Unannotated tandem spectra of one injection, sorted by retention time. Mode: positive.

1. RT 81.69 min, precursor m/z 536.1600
299.0617 [1000]; 476.8701 [792]; 415.0364 [539]; 281.0511 [537]; 149.0448 [374]; 417.8571 [366]; 167.0554 [156]; 359.0285 [151]
344.9764 [146]; 320.9191 [144]; 451.8621 [117]; 221.0842 [99]; 503.1064 [92]; 223.0635 [90]; 358.8436 [84]; 341.0181 [77]
322.9150 [75]; 434.8602 [70]

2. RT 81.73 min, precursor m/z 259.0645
185.2064 [1000]; 229.2647 [307]; 186.1227 [134]; 201.2346 [114]; 159.1709 [52]; 231.2683 [50]; 232.2083 [48]; 229.9641 [38]
188.8917 [38]; 239.2455 [36]; 223.8274 [34]; 113.1472 [31]; 177.1655 [29]; 83.1165 [26]; 169.1381 [22]; 98.0775 [20]

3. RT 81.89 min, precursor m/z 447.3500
289.2264 [1000]; 141.1823 [567]; 431.1210 [539]; 307.3180 [336]; 85.1034 [114]; 235.2939 [85]; 389.3850 [80]; 387.2556 [77]
428.8821 [70]; 149.1964 [68]; 362.0377 [36]; 405.4244 [31]; 288.1042 [31]; 290.0420 [30]; 373.4432 [29]; 388.3573 [27]
432.0120 [26]; 253.2905 [23]

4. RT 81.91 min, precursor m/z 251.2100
154.1742 [1000]; 179.0727 [257]; 154.8112 [178]; 195.2283 [85]; 175.2019 [67]; 152.1457 [44]; 151.1716 [29]; 207.1282 [21]

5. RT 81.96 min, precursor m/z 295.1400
238.2713 [1000]; 277.3304 [663]; 278.3188 [343]; 235.2854 [148]; 237.2739 [87]; 253.2700 [75]; 249.2939 [43]; 259.2824 [43]
139.1480 [39]; 197.2248 [34]; 223.2833 [33]; 222.1489 [32]; 250.2759 [31]; 193.2468 [30]; 267.2550 [29]; 241.3003 [28]
221.1726 [27]; 171.1252 [27]

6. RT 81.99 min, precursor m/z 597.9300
579.6934 [1000]; 580.6837 [850]; 581.6287 [696]; 539.6488 [480]; 540.4968 [324]; 512.8433 [300]; 537.5576 [297]; 523.6036 [223]
562.0036 [214]; 538.3217 [202]; 553.8350 [145]; 513.7452 [139]; 496.5863 [115]; 541.6174 [105]; 562.8611 [85]; 554.4681 [84]
490.7287 [84]; 493.0966 [76]

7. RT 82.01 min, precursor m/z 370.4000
353.4171 [1000]; 329.1978 [541]; 328.3534 [292]; 285.2849 [245]; 311.2605 [243]; 295.1735 [231]; 286.1816 [120]; 335.6885 [117]
327.3590 [98]; 324.4005 [93]; 314.3580 [84]; 355.2507 [83]; 211.2636 [71]; 362.4491 [70]; 323.2925 [64]; 227.2489 [62]
354.0949 [58]; 313.2906 [50]

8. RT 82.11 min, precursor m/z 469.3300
409.4962 [1000]; 452.6590 [919]; 411.4814 [394]; 385.3214 [349]; 213.2700 [308]; 433.4025 [306]; 450.7020 [301]; 461.1813 [270]
329.3985 [255]; 410.4567 [239]; 384.3057 [235]; 387.2901 [213]; 383.4241 [179]; 427.5208 [142]; 407.2451 [129]; 351.4211 [120]
434.5122 [115]; 412.4138 [96]

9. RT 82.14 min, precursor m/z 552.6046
534.8135 [1000]; 535.8011 [480]; 496.4869 [105]

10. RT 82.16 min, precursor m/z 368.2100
132.1441 [1000]; 332.3369 [22]; 268.2631 [21]

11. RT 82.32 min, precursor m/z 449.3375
109.1013 [1000]; 123.1165 [758]; 95.0856 [607]; 111.1168 [592]; 151.1474 [441]; 106.9199 [385]; 443.3535 [354]; 144.9439 [331]
97.1014 [325]; 136.9888 [316]; 119.0190 [314]; 185.8350 [312]; 284.2840 [294]

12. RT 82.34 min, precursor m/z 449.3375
431.5261 [1000]; 391.4241 [284]; 389.4409 [257]; 364.2166 [87]; 405.8622 [78]; 390.3338 [67]; 398.2888 [58]; 346.3808 [56]
433.4271 [46]; 309.3137 [46]; 407.4624 [46]; 406.6693 [44]; 289.6866 [43]; 332.3053 [41]; 197.1859 [40]; 239.2028 [38]
308.1553 [38]; 179.1908 [36]

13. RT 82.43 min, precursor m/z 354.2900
103.1220 [1000]; 175.1533 [757]; 337.3594 [490]

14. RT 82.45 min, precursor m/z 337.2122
319.3472 [1000]; 277.2391 [297]; 320.3787 [290]; 179.0238 [107]; 280.3504 [93]; 295.2741 [86]; 279.2886 [79]; 253.1137 [65]
239.2489 [62]; 181.2114 [62]; 293.2812 [61]; 262.3043 [54]; 125.0402 [52]; 309.3639 [42]; 256.1388 [39]; 304.3709 [30]
302.3516 [30]; 328.3041 [29]

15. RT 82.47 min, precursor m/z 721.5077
703.9846 [1000]; 184.1635 [422]; 661.7952 [329]; 702.9797 [287]; 595.5510 [285]; 597.7957 [273]; 663.9758 [250]; 705.3267 [160]
580.8286 [143]; 636.6461 [142]; 623.5920 [123]; 662.9832 [104]; 550.8087 [102]; 678.6328 [94]; 598.9929 [91]; 630.7235 [87]
469.3593 [86]; 533.6078 [86]

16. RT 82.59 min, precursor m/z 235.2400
138.1803 [1000]; 193.2021 [916]; 132.1767 [375]; 192.0820 [165]; 189.1917 [90]; 138.9048 [80]; 207.2296 [69]; 194.2213 [45]
173.1479 [26]; 149.1833 [24]; 142.9124 [22]

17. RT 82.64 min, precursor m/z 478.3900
418.7922 [1000]; 393.3831 [952]; 433.4460 [845]; 419.4745 [843]; 435.6981 [797]; 436.7675 [727]; 359.9617 [604]; 421.4322 [581]
361.2025 [482]; 351.3665 [470]; 442.5163 [404]; 462.6801 [389]; 336.3746 [378]; 432.4997 [360]; 434.3665 [348]; 394.2108 [343]
448.7626 [329]; 402.1623 [327]

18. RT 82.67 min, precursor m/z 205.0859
149.1078 [1000]; 163.2009 [948]; 164.0963 [237]; 147.0749 [163]; 109.0784 [162]; 121.0065 [122]; 134.8930 [71]; 124.9623 [57]
180.0303 [55]; 133.1519 [54]; 189.1978 [51]; 127.9271 [50]; 174.2055 [39]; 122.1636 [38]; 176.2184 [34]; 168.9482 [32]
95.9265 [25]

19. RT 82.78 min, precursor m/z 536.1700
299.0616 [1000]; 476.8698 [689]; 281.0509 [536]; 415.0364 [527]; 149.0448 [366]; 417.8568 [292]; 359.0283 [155]; 167.0554 [142]
503.1072 [105]; 344.9760 [102]; 320.9192 [100]; 221.0841 [92]; 223.0633 [85]; 451.8624 [72]; 239.0944 [66]; 341.0174 [65]
434.8598 [53]; 358.8434 [52]

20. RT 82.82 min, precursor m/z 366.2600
306.2372 [1000]; 323.4022 [222]; 237.2276 [175]; 285.2320 [159]; 281.2134 [144]; 357.1922 [132]; 305.2639 [116]; 350.3158 [113]
303.3772 [111]; 251.9558 [94]; 226.1866 [91]; 292.3544 [89]; 331.8363 [88]; 225.2472 [84]; 331.1813 [81]; 242.2077 [79]
263.3161 [73]; 251.1108 [68]

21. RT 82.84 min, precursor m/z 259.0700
185.1910 [1000]; 217.2104 [271]; 202.2104 [184]; 184.1966 [96]; 201.2197 [91]; 159.1810 [65]; 141.0049 [55]; 162.9919 [52]
186.1212 [44]; 157.1785 [44]; 176.0572 [36]; 156.1706 [36]; 222.2007 [31]; 214.2014 [30]; 181.2083 [27]; 166.9615 [22]

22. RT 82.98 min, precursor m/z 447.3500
289.3515 [1000]; 141.1853 [867]; 431.3152 [529]; 307.2823 [260]; 387.4289 [185]; 430.5107 [171]; 362.1607 [101]; 403.3351 [74]
391.3955 [57]; 308.3269 [43]; 254.2908 [39]; 343.4088 [35]; 365.3999 [29]; 303.2891 [29]; 405.2065 [25]; 342.3600 [21]
413.0641 [20]

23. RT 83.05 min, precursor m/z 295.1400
278.3503 [1000]; 196.2046 [738]; 237.2285 [165]; 138.1440 [147]; 197.1837 [132]; 155.1578 [128]; 179.2323 [121]; 219.2478 [119]
253.2606 [118]; 235.2552 [112]; 211.2386 [103]; 139.0941 [98]; 222.2470 [76]; 236.1205 [70]; 234.2021 [54]; 168.1441 [41]
109.1438 [38]; 151.0445 [36]

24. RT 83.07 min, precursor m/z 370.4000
329.1805 [1000]; 285.2660 [750]; 312.2331 [567]; 328.3719 [525]; 313.3179 [458]; 289.2072 [441]; 286.2914 [374]; 335.4092 [355]
311.2878 [346]; 195.1984 [345]; 341.2578 [335]; 134.1443 [281]; 309.3544 [255]; 253.1697 [252]; 268.7475 [230]; 258.3005 [164]
283.3046 [160]; 263.2742 [159]

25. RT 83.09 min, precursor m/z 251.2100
233.2780 [1000]; 139.1522 [217]; 138.1801 [97]; 178.2235 [83]; 175.1786 [80]; 223.2377 [70]; 140.1344 [66]; 117.1225 [63]
181.0717 [56]; 235.2988 [43]; 168.1963 [38]; 151.1490 [38]; 108.0607 [34]; 114.1247 [31]; 205.9674 [25]; 125.1486 [22]
167.1621 [21]

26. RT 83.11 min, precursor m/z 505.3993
487.6558 [1000]; 445.4714 [365]; 447.4352 [323]; 488.8156 [304]; 463.3260 [220]; 469.5152 [185]; 420.2630 [173]; 448.6774 [146]
332.3867 [123]; 446.4539 [119]; 496.5638 [112]; 421.2309 [98]; 283.2790 [78]; 389.4365 [78]; 351.2774 [77]; 373.3247 [77]
179.0569 [75]; 497.4255 [72]

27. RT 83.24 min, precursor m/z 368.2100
132.1372 [1000]; 350.4152 [214]; 351.3934 [99]; 310.3155 [93]; 308.3107 [56]; 309.3576 [51]; 266.3269 [25]; 283.2777 [22]
326.3534 [22]

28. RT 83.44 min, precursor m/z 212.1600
154.1933 [1000]; 155.1657 [798]; 169.9590 [240]; 195.1815 [202]; 114.0641 [157]; 113.0108 [139]; 110.0956 [119]; 170.9377 [82]
176.1740 [74]; 97.0519 [62]; 197.2026 [21]

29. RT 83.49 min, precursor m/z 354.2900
103.1307 [1000]; 175.2052 [787]; 337.3957 [458]; 294.2402 [29]; 338.1154 [24]; 270.2116 [20]

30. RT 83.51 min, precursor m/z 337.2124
319.3490 [1000]; 319.9578 [139]; 295.3018 [132]; 179.2069 [81]; 252.2867 [80]; 209.2535 [64]; 320.8464 [62]; 292.3566 [60]
219.8174 [49]; 279.2137 [43]; 273.2156 [41]; 165.1969 [40]; 327.9424 [38]; 201.2232 [32]; 191.8595 [32]; 222.2809 [29]
228.9139 [27]; 99.1144 [25]

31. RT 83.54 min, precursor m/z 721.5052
184.1493 [1000]; 702.9261 [863]; 704.8658 [840]; 661.3832 [811]; 703.8423 [745]; 597.6722 [698]; 663.7170 [564]; 636.4603 [537]
595.5569 [464]; 623.7476 [413]; 685.8279 [367]; 637.3686 [299]; 677.2711 [286]; 678.5375 [280]; 662.5348 [265]; 614.8229 [227]
577.7581 [204]; 679.6454 [183]

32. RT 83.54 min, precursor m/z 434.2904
98.9842 [1000]; 389.3598 [56]; 109.1010 [48]; 138.0926 [48]; 254.1729 [44]; 224.2411 [44]; 260.7597 [39]; 259.8842 [39]

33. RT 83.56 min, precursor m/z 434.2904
416.4908 [1000]; 417.4764 [879]; 323.0532 [750]; 321.1531 [438]; 374.3480 [387]; 325.2277 [374]; 335.4065 [316]; 322.2901 [259]
349.2390 [246]; 376.3904 [216]; 415.6742 [185]; 323.9302 [179]; 350.1554 [175]; 392.4755 [175]; 375.3101 [175]; 391.3387 [136]
389.9910 [134]; 338.7187 [124]

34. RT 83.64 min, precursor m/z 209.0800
149.0996 [1000]; 191.1417 [921]; 192.1161 [155]; 153.1765 [50]; 137.1692 [36]; 113.9914 [33]; 124.1600 [30]; 189.9232 [25]
193.2133 [24]; 150.1406 [23]

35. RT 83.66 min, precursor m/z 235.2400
217.2336 [1000]; 138.1707 [984]; 178.2193 [957]; 193.0835 [715]; 175.1123 [475]; 132.1329 [436]; 153.1630 [309]; 176.1049 [221]
193.7870 [215]; 177.1508 [180]; 189.2338 [134]; 165.1540 [106]; 207.2218 [70]; 138.9766 [50]; 199.2118 [49]; 121.1394 [44]
133.0808 [34]; 155.1807 [30]

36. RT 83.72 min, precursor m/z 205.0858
149.1352 [1000]; 163.1755 [518]; 188.1395 [258]; 164.1750 [131]; 187.1005 [101]; 95.9966 [99]; 134.9487 [98]; 161.1710 [56]
164.9643 [44]; 127.0411 [25]; 149.8585 [24]; 151.0777 [21]

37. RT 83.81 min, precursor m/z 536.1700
299.0617 [1000]; 476.8700 [634]; 281.0511 [556]; 415.0364 [531]; 149.0448 [378]; 417.8569 [247]; 359.0283 [154]; 167.0553 [140]
344.9762 [116]; 503.1068 [108]; 223.0635 [96]; 320.9188 [94]; 221.0842 [86]; 451.8616 [73]; 341.0181 [66]; 434.8594 [56]
239.0949 [55]; 322.9149 [44]

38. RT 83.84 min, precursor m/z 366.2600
154.1202 [1000]; 268.2984 [544]; 95.0853 [312]; 281.1148 [276]; 147.0927 [224]; 204.0623 [217]; 156.8828 [214]; 339.2968 [193]

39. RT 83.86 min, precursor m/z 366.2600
282.2715 [1000]; 306.2926 [953]; 307.2859 [890]; 338.2757 [522]; 281.3011 [479]; 309.2351 [301]; 323.2892 [278]; 253.2436 [255]
226.7416 [245]; 291.3051 [219]; 274.3158 [217]; 334.2439 [214]; 303.3792 [200]; 250.2922 [168]; 346.1574 [165]; 350.2752 [160]
218.1953 [143]; 355.1219 [137]

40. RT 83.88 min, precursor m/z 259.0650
185.0921 [1000]; 162.2061 [706]; 241.2845 [493]; 229.2102 [460]; 217.1667 [343]; 200.2375 [282]; 242.2253 [250]; 202.2043 [220]
185.9734 [198]; 129.0329 [113]; 137.1791 [98]; 201.2175 [89]; 187.0224 [88]; 156.9161 [88]; 174.1631 [82]; 213.2432 [69]
163.1232 [64]; 153.1390 [53]

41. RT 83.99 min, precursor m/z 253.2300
180.1873 [1000]; 153.1712 [315]; 181.8793 [250]; 211.2310 [228]; 193.0648 [71]; 234.2884 [71]

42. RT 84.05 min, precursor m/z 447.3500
289.1523 [1000]; 431.3039 [508]; 430.5259 [241]; 387.4642 [144]; 389.4437 [74]; 289.9120 [69]; 405.3867 [57]; 362.2941 [53]
149.0785 [53]; 411.1785 [47]; 384.4204 [36]; 363.2763 [33]; 428.8009 [33]; 419.7074 [29]; 142.1129 [29]; 403.4648 [28]
412.2981 [27]; 286.7718 [22]

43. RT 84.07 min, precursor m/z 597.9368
580.7171 [1000]; 581.6109 [554]; 538.4256 [479]; 513.2952 [468]; 537.4130 [443]; 579.6777 [440]; 539.5510 [404]; 540.4697 [342]
568.1323 [166]; 481.4224 [157]; 520.6046 [129]; 555.7518 [120]; 462.6909 [118]; 491.5714 [113]; 516.5140 [113]; 554.6592 [112]
497.7883 [104]; 562.1252 [97]

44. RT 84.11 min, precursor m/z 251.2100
138.9583 [1000]; 209.1046 [749]; 123.1659 [332]; 192.2090 [272]; 155.1048 [239]; 205.1763 [211]; 177.2243 [190]; 142.0178 [149]
223.2055 [138]; 205.7989 [127]

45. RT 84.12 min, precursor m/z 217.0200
217.0178 [1000]; 155.0699 [69]; 158.9473 [56]; 173.0807 [39]; 157.9344 [31]; 158.0126 [23]; 111.0441 [17]; 114.0917 [16]
156.1017 [16]; 189.0905 [15]; 161.0600 [15]; 174.9709 [13]; 157.0963 [12]; 143.0699 [12]; 125.0598 [10]; 175.1124 [9]
114.1282 [9]; 198.1851 [9]

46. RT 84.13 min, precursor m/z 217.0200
158.1488 [1000]; 173.2198 [705]; 174.1617 [213]; 200.0577 [202]; 172.1343 [181]; 125.1216 [176]; 190.0042 [131]; 171.1699 [122]
111.0090 [121]; 129.1671 [107]; 100.0787 [69]; 130.8528 [56]; 122.0307 [55]; 61.9013 [49]; 149.0795 [46]

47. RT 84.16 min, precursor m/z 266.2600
180.2262 [1000]; 209.2241 [737]; 194.1996 [567]; 248.2736 [205]; 152.2002 [187]; 140.1598 [141]; 208.2389 [137]; 249.2765 [134]
181.1154 [128]; 151.0401 [99]; 206.2565 [99]; 223.2739 [55]; 210.1354 [47]; 127.0849 [40]; 141.1856 [31]; 153.1796 [29]
207.1731 [23]

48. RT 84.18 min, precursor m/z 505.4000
487.6665 [1000]; 445.3977 [219]; 420.2461 [151]; 447.5463 [147]; 488.4780 [141]; 417.3959 [111]; 497.0765 [73]; 361.6717 [64]
448.4863 [61]; 421.1964 [60]; 469.7601 [58]; 281.3270 [55]; 283.2012 [53]; 402.4159 [49]; 431.4969 [43]; 337.7435 [40]
434.3127 [40]; 355.3796 [38]

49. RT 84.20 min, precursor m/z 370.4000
353.3597 [1000]; 329.2289 [895]; 310.2564 [515]; 312.3263 [478]; 328.2273 [449]; 285.2248 [224]; 295.1339 [220]; 195.0554 [206]
354.2994 [161]; 132.1347 [160]; 311.1447 [160]; 335.2231 [160]; 327.2098 [157]; 307.3516 [116]; 253.3117 [113]; 334.2657 [101]
336.3884 [100]; 117.0400 [94]

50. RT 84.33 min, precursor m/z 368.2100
132.1382 [1000]; 350.4303 [128]; 351.3362 [95]; 308.3423 [56]; 283.2150 [39]; 310.3677 [35]; 309.3154 [24]

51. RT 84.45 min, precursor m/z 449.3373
109.1014 [1000]; 123.1173 [805]; 111.1173 [486]; 179.0272 [482]; 388.7613 [461]; 317.7564 [450]; 227.0421 [427]; 205.8918 [426]
238.0303 [415]; 235.8509 [410]; 108.9378 [381]

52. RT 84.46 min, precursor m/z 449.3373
431.4944 [1000]; 432.4409 [269]; 391.4380 [266]; 389.3304 [240]; 413.4208 [138]; 364.1049 [133]; 361.4298 [129]; 440.9068 [103]
430.8084 [102]; 390.3570 [90]; 141.1748 [89]; 403.4753 [85]; 419.4696 [84]; 365.4227 [84]; 404.4225 [83]; 375.6696 [70]
142.0747 [69]; 225.2776 [65]

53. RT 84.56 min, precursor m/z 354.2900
175.1561 [1000]; 337.4149 [516]; 175.7884 [103]; 335.8455 [23]; 334.8828 [23]

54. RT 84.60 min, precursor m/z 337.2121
277.2351 [1000]; 301.2048 [927]; 320.2482 [850]; 295.2786 [700]; 293.3010 [665]; 279.1836 [467]; 280.2196 [389]; 253.1894 [321]
278.1928 [290]; 179.1638 [225]; 291.3258 [221]; 183.2198 [199]; 281.3503 [197]; 198.9181 [167]; 210.2388 [154]; 247.2864 [139]
266.1835 [135]; 176.9734 [130]

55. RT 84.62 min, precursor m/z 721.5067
703.8096 [1000]; 184.2160 [761]; 662.1754 [576]; 702.8936 [470]; 663.6609 [464]; 677.7651 [458]; 580.7446 [403]; 595.5544 [399]
704.7080 [356]; 661.2167 [355]; 604.9677 [316]; 686.9041 [309]; 685.7804 [302]; 635.6788 [278]; 636.4651 [278]; 678.6495 [259]
637.2123 [220]; 579.3350 [218]

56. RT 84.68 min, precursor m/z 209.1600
191.0959 [1000]; 149.0872 [663]; 167.1633 [364]; 152.1749 [152]; 192.1631 [89]; 163.1566 [55]; 173.0665 [42]; 139.1303 [37]
113.1494 [28]; 150.1594 [28]; 164.9703 [25]; 137.0994 [21]

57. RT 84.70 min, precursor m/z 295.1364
238.2884 [1000]; 278.3360 [493]; 196.2424 [330]; 140.1626 [179]; 253.2061 [91]; 138.1713 [80]; 198.0964 [65]; 239.1662 [59]
279.1336 [41]; 141.1857 [38]; 179.2021 [35]; 207.0460 [34]; 136.9340 [30]; 231.2875 [21]

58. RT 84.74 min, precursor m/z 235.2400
118.1190 [1000]; 138.1577 [202]; 178.2202 [173]; 217.2603 [172]; 192.9716 [156]; 175.2099 [79]; 153.1622 [59]; 136.1550 [53]
218.2594 [34]; 177.1829 [23]; 118.9106 [21]

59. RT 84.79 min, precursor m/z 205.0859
163.1677 [1000]; 161.0915 [399]; 134.0352 [273]; 135.1455 [250]; 147.0689 [227]; 137.1498 [215]; 104.1317 [188]; 163.8553 [150]
119.9457 [145]; 189.0943 [88]; 121.1293 [85]; 149.9182 [78]; 123.1510 [72]; 98.0744 [70]; 165.8399 [64]; 135.8337 [47]
178.1654 [40]; 105.0488 [37]

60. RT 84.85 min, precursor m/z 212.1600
154.1444 [1000]; 155.1752 [690]; 140.1488 [490]; 152.2000 [480]; 100.1032 [184]; 169.2044 [72]; 98.0400 [69]; 155.9683 [66]
137.1790 [51]; 150.0110 [45]; 97.1046 [44]; 136.1404 [43]; 127.0665 [30]; 166.2169 [24]

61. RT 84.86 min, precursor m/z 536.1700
299.0617 [1000]; 476.8700 [846]; 415.0363 [573]; 281.0511 [571]; 149.0448 [368]; 417.8568 [344]; 167.0554 [149]; 359.0285 [143]
320.9190 [132]; 451.8629 [118]; 344.9759 [111]; 503.1069 [108]; 223.0634 [103]; 221.0840 [100]; 434.8599 [78]; 341.0178 [77]
358.8440 [71]; 322.9142 [64]

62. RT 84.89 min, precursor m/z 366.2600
154.1205 [1000]; 268.3011 [539]; 348.2191 [397]; 284.2966 [368]; 266.9919 [364]; 355.2105 [272]; 360.3925 [261]; 132.1370 [246]
135.9624 [243]; 128.0265 [234]

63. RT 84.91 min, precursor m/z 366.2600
348.3933 [1000]; 306.3387 [330]; 349.3787 [302]; 324.2898 [122]; 307.3254 [120]; 240.3039 [71]; 330.4077 [68]; 322.3298 [65]
325.1471 [60]; 350.2452 [56]; 235.2719 [56]; 252.2525 [49]; 279.3461 [47]; 310.3100 [47]; 305.3437 [46]; 178.2023 [45]
323.2529 [45]; 181.2290 [41]

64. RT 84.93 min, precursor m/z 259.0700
185.1797 [1000]; 199.2363 [498]; 200.2319 [385]; 229.2585 [304]; 198.2411 [213]; 242.2871 [176]; 203.2307 [118]; 129.1205 [97]
174.1193 [68]; 161.2051 [66]; 144.1683 [66]; 171.9556 [48]; 183.0964 [33]; 218.1432 [25]; 134.0752 [24]; 178.2200 [21]

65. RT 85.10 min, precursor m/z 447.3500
289.2222 [1000]; 431.2672 [430]; 307.2841 [375]; 429.4961 [331]; 235.2549 [91]; 430.4546 [82]; 149.1664 [80]; 362.1921 [65]
389.4625 [62]; 343.0631 [58]; 403.7278 [58]; 405.4196 [53]; 289.9916 [52]; 335.4124 [42]; 363.2242 [40]; 386.8546 [37]
359.2946 [37]; 373.8672 [36]

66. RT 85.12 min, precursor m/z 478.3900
419.8528 [1000]; 322.9148 [287]; 360.8390 [263]; 418.8556 [184]; 304.9040 [146]; 102.1279 [57]; 437.8613 [36]; 359.8437 [31]
109.1015 [28]; 436.8531 [25]; 167.9945 [24]; 263.9005 [21]

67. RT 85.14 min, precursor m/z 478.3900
460.4885 [1000]; 461.4371 [866]; 459.5583 [403]; 419.7143 [278]; 393.3304 [235]; 443.0078 [203]; 420.4330 [181]; 436.1011 [159]
394.3888 [99]; 462.1989 [86]; 357.3214 [81]; 295.8460 [78]; 367.2921 [78]; 421.3902 [77]; 257.2121 [70]; 332.3169 [68]
450.5369 [68]; 349.4099 [67]

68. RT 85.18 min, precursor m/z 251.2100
154.1929 [1000]; 233.2480 [495]; 194.2047 [242]; 180.1856 [151]; 124.0860 [113]; 193.1992 [81]; 209.2293 [74]; 195.0615 [70]
175.2156 [61]; 169.2034 [44]; 215.2515 [44]; 123.1064 [42]; 152.0556 [38]; 124.8397 [37]; 138.1302 [37]; 207.2241 [36]
210.1246 [34]; 137.0782 [32]

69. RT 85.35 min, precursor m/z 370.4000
312.2898 [1000]; 329.2685 [608]; 328.3703 [565]; 285.3253 [489]; 311.2504 [453]; 313.3130 [401]; 334.3975 [379]; 307.3181 [343]
286.1772 [330]; 354.3341 [314]; 295.2213 [298]; 114.0832 [279]; 253.9272 [269]; 335.4105 [266]; 289.2865 [185]; 146.9860 [167]
238.2906 [166]; 269.2085 [164]

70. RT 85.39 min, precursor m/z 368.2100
310.3163 [1000]; 351.4221 [877]; 311.3011 [398]; 283.8305 [233]; 109.1486 [225]; 256.8538 [184]; 183.2331 [161]; 240.0163 [127]
288.2848 [121]; 304.2587 [114]; 341.3850 [110]; 343.6777 [109]; 294.3013 [107]; 286.8681 [105]; 305.1818 [103]; 237.2399 [99]
250.2178 [93]; 327.2913 [88]

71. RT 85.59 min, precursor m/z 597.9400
580.6526 [1000]; 537.8322 [732]; 579.6099 [676]; 513.2276 [541]; 581.7034 [427]; 539.6413 [320]; 554.4633 [297]; 540.4871 [281]
538.6510 [200]; 541.6232 [138]; 561.6567 [137]; 556.4547 [136]; 521.2394 [115]; 480.4559 [112]; 466.5129 [112]; 555.4586 [102]
483.5434 [93]; 536.8038 [93]

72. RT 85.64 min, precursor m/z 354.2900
103.1356 [1000]; 175.1789 [737]; 336.6776 [201]; 294.3500 [22]; 296.2442 [21]

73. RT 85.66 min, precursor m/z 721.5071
184.0732 [1000]; 185.0769 [105]; 146.9819 [47]; 508.0675 [26]; 469.1941 [23]; 147.9755 [21]; 545.9362 [20]

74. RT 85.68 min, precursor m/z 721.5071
703.7972 [1000]; 702.9335 [864]; 184.1206 [815]; 662.9310 [791]; 704.8545 [767]; 661.0098 [702]; 595.5295 [603]; 597.7766 [602]
623.5886 [472]; 662.0435 [465]; 636.2255 [446]; 596.5414 [388]; 677.2224 [345]; 679.7443 [311]; 705.6033 [308]; 663.8264 [304]
647.5654 [301]; 578.5285 [296]

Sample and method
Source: Homo sapiens
Acquired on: LTQ Orbitrap Velos
Treatment: mock infection
Method: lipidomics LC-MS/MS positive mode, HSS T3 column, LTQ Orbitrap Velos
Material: primary human airway epithelial cells
Time: 12 h
Project: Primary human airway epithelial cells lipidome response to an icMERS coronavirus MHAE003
